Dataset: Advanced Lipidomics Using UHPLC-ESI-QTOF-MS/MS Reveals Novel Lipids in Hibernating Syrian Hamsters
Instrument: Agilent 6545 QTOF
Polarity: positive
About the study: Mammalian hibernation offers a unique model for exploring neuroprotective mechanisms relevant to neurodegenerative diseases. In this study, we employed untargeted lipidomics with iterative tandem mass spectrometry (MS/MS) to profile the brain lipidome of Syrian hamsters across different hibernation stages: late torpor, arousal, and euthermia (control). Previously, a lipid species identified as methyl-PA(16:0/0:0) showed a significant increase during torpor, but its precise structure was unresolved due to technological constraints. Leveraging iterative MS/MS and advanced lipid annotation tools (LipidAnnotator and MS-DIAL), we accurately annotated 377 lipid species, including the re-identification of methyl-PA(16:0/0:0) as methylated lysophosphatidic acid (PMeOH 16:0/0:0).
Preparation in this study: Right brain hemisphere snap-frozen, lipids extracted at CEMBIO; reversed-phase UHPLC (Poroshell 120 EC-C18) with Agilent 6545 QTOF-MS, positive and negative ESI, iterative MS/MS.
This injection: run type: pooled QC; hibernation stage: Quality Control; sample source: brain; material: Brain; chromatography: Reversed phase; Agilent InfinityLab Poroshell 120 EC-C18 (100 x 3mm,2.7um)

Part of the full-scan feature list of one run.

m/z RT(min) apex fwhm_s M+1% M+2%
1006.743 10.25 1.8e3 10 - -
1680.163 10.25 1.0e3 12 87 -
798.540 10.26 3.4e3 15 52 -
759.636 10.26 2.1e3 25 - -
784.664 10.26 1.7e3 13 57 -
862.631 10.26 1.2e3 14 - -
840.626 10.26 1.1e3 14 - -
175.119 10.26 1.0e3 29 - -
870.477 10.26 8.9e2 20 - -
642.612 10.26 8.8e2 9 - -
872.629 10.26 8.3e2 13 - -
383.269 10.26 8.3e2 22 - -
868.734 10.26 8.0e2 8 - -
792.671 10.28 6.9e3 12 49 17
890.638 10.28 6.0e3 12 55 27
835.607 10.28 3.2e3 14 - -
437.352 10.28 2.2e3 26 - -
150.113 10.28 1.7e3 111 - -
920.515 10.28 1.4e3 20 46 -
897.496 10.28 1.2e3 18 - -
830.628 10.28 9.2e2 18 - -
992.517 10.28 8.1e2 18 - -
568.565 10.28 7.6e2 10 - -
409.321 10.30 7.4e3 22 23 9
443.305 10.30 7.0e3 19 27 9
871.672 10.30 6.6e3 12 31 -
429.289 10.30 6.5e3 21 25 -
457.321 10.30 4.8e3 21 31 11
934.601 10.30 4.8e3 13 62 -
767.603 10.30 3.6e3 8 - -
801.611 10.30 2.5e3 11 - -
854.506 10.30 2.4e3 19 41 -
895.524 10.30 2.3e3 17 - -
498.488 10.30 1.4e3 13 37 -
1007.746 10.30 1.2e3 9 - -
384.295 10.30 1.1e3 39 - -
605.455 10.30 9.6e2 47 - -
714.586 10.30 9.1e2 47 - -
648.626 10.30 7.3e2 10 - -
796.583 10.31 7.1e3 17 42 -
